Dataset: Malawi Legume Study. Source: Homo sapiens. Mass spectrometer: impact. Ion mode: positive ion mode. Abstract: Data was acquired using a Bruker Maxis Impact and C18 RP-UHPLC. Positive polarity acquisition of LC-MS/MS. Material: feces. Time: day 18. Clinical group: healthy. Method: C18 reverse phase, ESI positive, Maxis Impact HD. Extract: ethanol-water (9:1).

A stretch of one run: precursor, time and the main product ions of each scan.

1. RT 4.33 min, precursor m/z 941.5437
strong (>30%): 941.5300 243.1441 177.1079 133.0826 89.0562
medium (5-30%): 940.0263 939.7908 939.2813 939.0471 938.7973 937.5364 862.8199 659.3503 642.8071 529.3029 516.2958 494.7868 485.2826 385.2288 327.1874 287.1649 274.1690 265.1567 243.1070 234.1385 221.1337 199.1189 190.1101 168.1048 161.1093 146.0919 144.0714 131.0636 124.0777 117.0872 87.0444

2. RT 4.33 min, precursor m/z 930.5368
strong (>30%): 221.1307 177.1069 133.0815 89.0569
medium (5-30%): 929.0260 928.0590 926.8417 926.5250 912.4929 912.2686 616.8412 419.2446 419.2048 365.8763 345.8716 309.1732 287.1734 265.1476 254.1243 243.1563 243.1227 239.1388 232.1298 222.1313 212.1254 199.1340 190.1147 175.0960 166.0875 152.1283 144.0712 134.0826 131.0667 124.0769 117.0880 90.0598

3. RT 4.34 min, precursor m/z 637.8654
strong (>30%): 177.1060 146.0883 133.0809 124.0763 102.0637 89.0563
medium (5-30%): 309.1800 265.1522 254.1344 243.1415 232.1216 221.1307 210.1083 199.1188 190.1133 188.0962 175.0899 168.1009 166.0835 155.0939 144.0723 134.0845 131.0651 117.0860 87.0410 80.0518
weak (<5%): 635.3445 283.1629 276.1440 219.1109 212.1264 178.1082 113.0549 111.0689 107.0671 90.0593

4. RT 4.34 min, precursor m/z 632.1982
strong (>30%): 177.1058 146.0889 133.0811 124.0763 102.0638 89.0563
medium (5-30%): 265.1516 254.1352 243.1433 232.1210 221.1312 210.1081 199.1188 190.1131 188.0957 178.1078 175.0889 168.1003 166.0845 155.0933 144.0729 117.0864 87.0409 80.0511
weak (<5%): 613.3159 569.3008 503.2835 481.2453 353.2055 327.1894 283.1666 276.1459 212.1217 134.0851 131.0648 111.0690

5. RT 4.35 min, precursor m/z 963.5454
strong (>30%): 133.0820 89.0547
medium (5-30%): 962.0344 961.8067 960.5292 960.2964 960.0533 952.2889 941.9395 904.0910 904.0047 881.4929 853.4964 770.7965 703.0986 655.2053 617.1209 601.9742 544.3074 529.3036 373.9687 349.9609 309.1675 289.1470 265.1509 243.1355 221.1326 210.1039 177.1045 166.0852 164.0955 159.0965 124.0781 117.0867 102.0664 80.0493

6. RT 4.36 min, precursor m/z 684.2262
strong (>30%): 221.1326 210.1085 188.0977 177.1075 144.0728 133.0817 89.0567
medium (5-30%): 684.2277 681.3742 658.3455 657.3428 322.1887 309.1761 287.1384 283.1602 276.1457 265.1555 254.1346 243.1366 232.1225 207.0479 199.1199 190.1145 178.1076 175.0901 168.1015 166.0843 155.0938 146.0883 134.0862 124.0769 117.0872 107.0668 102.0629 87.0414 80.0527

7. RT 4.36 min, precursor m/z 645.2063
strong (>30%): 177.1063 146.0885 133.0813 124.0761 102.0640 89.0568
medium (5-30%): 287.1685 283.1668 265.1563 254.1335 243.1437 232.1232 221.1320 210.1125 199.1185 190.1123 188.0989 178.1101 175.0910 168.1017 166.0848 155.0947 144.0717 134.0839 131.0652 117.0871 87.0413 80.0519
weak (<5%): 415.2461 353.2026 309.1836 212.1249 164.1023 159.0979 111.0713 107.0657

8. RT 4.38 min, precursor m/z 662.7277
strong (>30%): 177.1079 155.0957 133.0829 124.0781 102.0654 89.0575
medium (5-30%): 287.1671 265.1570 254.1385 243.1449 232.1271 221.1341 221.1087 212.1236 210.1115 199.1227 190.1145 175.0878 168.1030 166.0865 159.0985 146.0909 144.0740 134.0838 117.0886 87.0418 80.0539
weak (<5%): 353.2131 331.1683 309.1742 279.8374 219.1161 188.0972 131.0677 115.0743 111.0676

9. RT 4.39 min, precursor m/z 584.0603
strong (>30%): 177.1090 146.0911 133.0839 124.0790 102.0666 89.0578
medium (5-30%): 309.1894 276.1513 265.1586 254.1428 243.1456 221.1369 212.1303 210.1124 199.1236 190.1174 188.1024 178.1154 168.1039 166.0875 164.1011 155.0971 144.0741 134.0871 111.0693 107.0674 90.0623 87.0428 80.0536
weak (<5%): 547.3166 393.2061 279.8233 193.1064 175.0879 131.0678 117.0915

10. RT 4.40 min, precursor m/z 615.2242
strong (>30%): 177.1093 146.0909 133.0832 124.0794 102.0661 89.0581
medium (5-30%): 309.1765 283.1703 280.1489 265.1508 243.1497 232.1257 222.1404 221.1351 210.1157 199.1217 190.1193 188.0995 178.1103 168.1045 166.0881 161.1140 155.0971 144.0753 134.0878 131.0685 117.0879 113.0585 87.0415 80.0535
weak (<5%): 525.2919 437.2287 287.1741 254.1402 243.1169 212.1272

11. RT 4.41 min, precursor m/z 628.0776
strong (>30%): 177.1084 133.0843 89.0579
medium (5-30%): 265.1540 254.1397 243.1443 232.1253 221.1345 210.1148 199.1219 190.1169 188.1021 178.1121 175.0921 168.1045 166.0883 155.0964 146.0921 144.0738 124.0788 117.0881 102.0652 87.0410 80.0526
weak (<5%): 525.2817 481.2617 393.2019 375.1972 309.1766 294.8271 287.1496 284.1409 245.1324 239.1451 222.1359 212.1307

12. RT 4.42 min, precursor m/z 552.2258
strong (>30%): 529.2053 177.1086 146.0903 133.0845 124.0786 102.0669 89.0573 80.0526
medium (5-30%): 547.0092 530.2040 511.1935 494.1668 493.1799 431.2332 414.2291 413.2266 383.2047 301.8345 290.9815 287.1570 254.1335 232.1381 221.1339 220.1086 204.1093 188.0976 168.1026 166.0899 155.0878 151.0591 134.0839 117.0879 117.0645 90.0665 88.0460 87.0404

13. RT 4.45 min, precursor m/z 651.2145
strong (>30%): 337.0993
medium (5-30%): 338.1026 265.1617 221.1353 177.1100 144.0756 133.0828 124.0777 89.0584 80.0538
weak (<5%): 423.4453 353.1903 343.7520 337.0461 294.8374 291.3600 289.1543 287.1900 283.1635 263.1113 254.1371 251.1333 243.1464 234.1432 212.1335 210.1115 188.0975 179.0013 178.1134 168.1046 168.0762 160.0966 146.0947 117.0895 102.0665 87.0437

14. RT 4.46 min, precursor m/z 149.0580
strong (>30%): 149.0582
medium (5-30%): 126.9704 115.0386 105.0297
weak (<5%): 132.0992 122.0841 106.0303

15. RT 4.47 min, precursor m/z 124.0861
strong (>30%): 124.0844
medium (5-30%): 100.9404 84.9575

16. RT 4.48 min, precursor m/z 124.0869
strong (>30%): 124.0854
medium (5-30%): 115.9613 84.9581 83.0574
weak (<5%): 107.0568 84.0430

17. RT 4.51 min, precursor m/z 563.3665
strong (>30%): 563.3683 89.0583
medium (5-30%): 516.2540 487.3109 470.9199 465.2397 463.2802 441.9634 440.4937 438.1928 436.5123 413.0583 411.2301 400.8211 372.0235 357.8787 356.1075 340.9894 338.9445 337.0982 331.1687 301.0725 278.0961 250.9325 239.0321 234.0897 209.0749 201.0124 188.1042 168.0082 150.0629 133.0846 117.0889 102.0681 90.0619 80.0505

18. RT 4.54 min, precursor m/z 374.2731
strong (>30%): 355.2598
medium (5-30%): 374.2721 356.2629 337.2473 273.1772 254.1967 245.1521 239.1795 159.1151 133.0986 131.0842
weak (<5%): 357.2793 357.2550 338.2430 297.1150 255.2079 255.1716 246.1549 227.1410 215.1820 214.1555 203.1401 199.1393 198.1347 197.9901 193.0841 173.1266 161.1292 160.1265 157.0991 149.0551 145.0968 141.0887 120.0812 119.0878 83.0821

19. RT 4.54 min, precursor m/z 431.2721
strong (>30%): 431.2676
medium (5-30%): 429.2484 391.0680 391.0069 386.9778 363.1473 362.0073 357.2830 353.9095 337.0791 329.0130 311.1876 264.0019 192.8702 159.9868 129.0878 102.9691 101.0607
weak (<5%): 425.1423 407.0562 371.0829 354.4196 319.3159 288.9960 285.0604 274.9113 265.3279 256.8752 251.1621 227.0608 209.9479 199.9993 158.9919 122.0533

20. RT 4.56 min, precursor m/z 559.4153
strong (>30%): 559.4093 541.3837 233.1689 221.1373 175.1291 146.0921 117.0896
medium (5-30%): 556.1922 541.3394 539.4492 525.2868 524.0657 507.3417 473.5300 423.0544 412.9603 410.0409 398.0392 364.3526 349.2264 338.0985 337.1223 337.0916 337.0489 333.7344 291.2105 272.9695 261.0769 241.1216 232.1304 207.0515 155.0965 145.9658 102.0660 89.0590 87.0412

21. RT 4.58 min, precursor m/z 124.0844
strong (>30%): 124.0848
medium (5-30%): 107.0623
weak (<5%): 108.9595 100.9472 84.9593 83.0599

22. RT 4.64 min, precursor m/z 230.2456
strong (>30%): 230.2443
medium (5-30%): 219.1246 216.0701 193.0387 173.0768 160.0040 148.0819 133.0269 129.0925 85.0292
weak (<5%): 221.0214 212.2271 171.0802 167.9529

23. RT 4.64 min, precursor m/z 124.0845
strong (>30%): 124.0854
medium (5-30%): 84.0654
weak (<5%): 102.9672 84.9593

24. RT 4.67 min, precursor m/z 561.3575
strong (>30%): 561.3524
medium (5-30%): 551.7999 533.0076 524.0170 495.2436 495.2136 488.0549 473.0369 428.9007 407.0578 399.0766 376.1213 371.0715 362.8995 351.0754 342.9150 334.0811 333.0017 320.0044 295.1563 259.9143 249.0080 243.9195 215.0652 210.0028 199.1142 189.0058 188.0953 168.0366 166.0871 143.1272 141.0317 126.0306 124.0824 101.0575 86.0944

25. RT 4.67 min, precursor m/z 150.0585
strong (>30%): 150.0614 105.0322
medium (5-30%): 146.0253 139.0114

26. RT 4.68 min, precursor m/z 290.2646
strong (>30%): 290.2654
medium (5-30%): 243.2511 242.2445 213.0298 207.0693 156.0151 122.0784
weak (<5%): 288.2525 273.2625 272.2275 268.0096 248.8968 248.1671 248.1487 246.0190 242.1566 241.8812 241.0567 240.9805 240.9575 235.2105 211.1648 202.8888 175.1159 171.1369 163.0983 159.1073 141.0013 90.9755 88.0706 86.0767 81.0705

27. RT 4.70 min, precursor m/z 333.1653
strong (>30%): 149.0564
medium (5-30%): 333.1619 309.9941 271.9979 150.0617 141.1291 105.0321
weak (<5%): 331.2276 331.2003 311.0865 293.8821 293.1672 291.9166 278.1590 257.1875 234.0053 232.1622 228.9793 228.0987 218.8251 214.9932 202.9756 193.0788 180.1030 168.0785 159.1315 151.0426 149.0033 95.0820

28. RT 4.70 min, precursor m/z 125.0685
strong (>30%): 125.0712 84.9597
medium (5-30%): 111.0241 102.9663 102.9473 97.1018 84.0399

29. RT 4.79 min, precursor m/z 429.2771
strong (>30%): 429.2784
medium (5-30%): 421.0216 415.0048 413.1174 407.6960 396.2522 389.0354 381.1547 379.0090 367.0630 358.2054 351.9975 341.1047 323.0705 292.9199 288.9654 284.0196 252.9409 231.0069 221.0160 218.7652 216.9491 206.9015 148.9604 116.9980 112.9903 99.9795
weak (<5%): 395.9464 356.9307 299.0087 271.1385 269.1315 158.9928

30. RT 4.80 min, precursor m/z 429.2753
strong (>30%): 429.2762
medium (5-30%): 422.7508 404.9087 398.2219 392.9151 391.0460 387.2352 387.0335 384.0252 381.0080 358.9072 349.6671 336.9761 335.6645 327.1371 318.1119 309.1525 308.9083 307.1431 253.1875 244.9617 242.0261 238.7287 221.0876 209.0464 205.0775 199.1211 198.0940 198.0482 168.1048 165.0567 149.0573 125.0864 105.0312
weak (<5%): 154.0177 150.0806

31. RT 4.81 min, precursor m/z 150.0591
strong (>30%): 150.0575 106.0355 105.0307
medium (5-30%): 146.0276 132.0004

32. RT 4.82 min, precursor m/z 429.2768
strong (>30%): 429.2751
medium (5-30%): 427.2821 422.9697 414.2975 413.9735 388.2249 386.2575 360.0561 331.1760 325.3672 286.8207 285.0675 280.8705 246.8827 237.0796 226.9530 189.0453 181.0849 165.1250 154.9120 137.0512 125.9903
weak (<5%): 427.1411 376.9624 323.0749 321.2169 232.0298 175.0349

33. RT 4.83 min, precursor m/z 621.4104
strong (>30%): 621.4118 539.9990
medium (5-30%): 558.0045 477.9869 475.9827 455.9828 413.9683 393.9664 331.9489 289.9411 287.9417 285.9456 269.9360 267.9432 247.9311 246.9143 245.9339 243.9394
weak (<5%): 540.9965 457.9857 415.9629 395.9638 373.9629 354.9318 351.9531 333.9517 329.9522 311.9384 309.9491 291.9456 290.9336 225.9226 212.9146 204.9718 182.9673 164.9560

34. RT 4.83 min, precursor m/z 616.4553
strong (>30%): 616.4575 600.4118 599.4246 540.0127 475.9863 413.9642 393.9680 349.9635 331.9486 245.9336 243.9348 175.1322
medium (5-30%): 562.8242 558.0027 534.0566 496.0472 431.2451 415.9680 391.9713 383.3309 353.9539 351.9496 314.1943 290.9279 289.9327 289.8999 280.9835 269.9401 268.9155 267.9373 252.9313 250.9117 246.9171 204.9621 164.9608 117.0856

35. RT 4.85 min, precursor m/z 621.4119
strong (>30%): 621.4099
medium (5-30%): 558.0117 540.9986 539.9995 477.9803 475.9833 455.9792 415.9659 413.9669 393.9638 391.9684 351.9560 331.9478 329.9529 309.9447 291.9305 289.9411 287.9461 285.9479 274.9306 267.9385 247.9277 245.9319 244.9250 212.9122
weak (<5%): 373.9618 353.9534 352.9357 349.9577 288.9289 272.9332 269.9334 265.9387 246.9151 225.9298 204.9718

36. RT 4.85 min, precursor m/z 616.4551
strong (>30%): 616.4504 599.4288 540.0065 413.9685 332.9359 246.9186 245.9290 243.9360 175.1311
medium (5-30%): 600.4337 599.3833 557.4672 496.0185 495.6768 477.9810 411.9795 393.9684 371.9529 349.9612 336.9451 331.0558 329.9555 327.9521 289.9431 269.9678 269.9277 269.0866 248.9205 247.9252 233.1756 212.9122 205.9489 168.0291 167.8827 119.8986 102.0611

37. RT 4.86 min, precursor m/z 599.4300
strong (>30%): 599.4324 175.1284 117.0885
medium (5-30%): 574.9850 529.8724 522.3579 485.2014 483.4925 468.5698 463.0927 454.9556 359.2413 353.0883 346.0800 337.1035 335.0077 291.2194 266.0361 251.1877 243.1506 233.1745 214.0132 213.9836 193.1116 178.1583 177.1377 177.1140 175.1034 161.1186 136.0458 133.0842 124.0757 119.1032 116.0799 115.0748 89.0585

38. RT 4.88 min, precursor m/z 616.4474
strong (>30%): 616.4513 599.4322 539.9960 515.3008 475.9941 393.9576 365.3194 309.2272 299.1487 292.2322 291.2101 287.9477 285.8414 267.9344 252.9326 246.9197 245.9346 243.9344 227.9211 186.9595 175.1235 117.0898
medium (5-30%): 558.0060 523.0517 413.9735 384.3327 337.1093 331.9439 290.0071 276.1566 274.9314 270.9769 254.1321 233.1667 207.9507 177.0973

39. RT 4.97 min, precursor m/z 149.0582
strong (>30%): 149.0575
medium (5-30%): 106.0369 105.0333
weak (<5%): 110.0771

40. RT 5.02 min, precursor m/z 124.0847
strong (>30%): 124.0856
weak (<5%): 112.0395
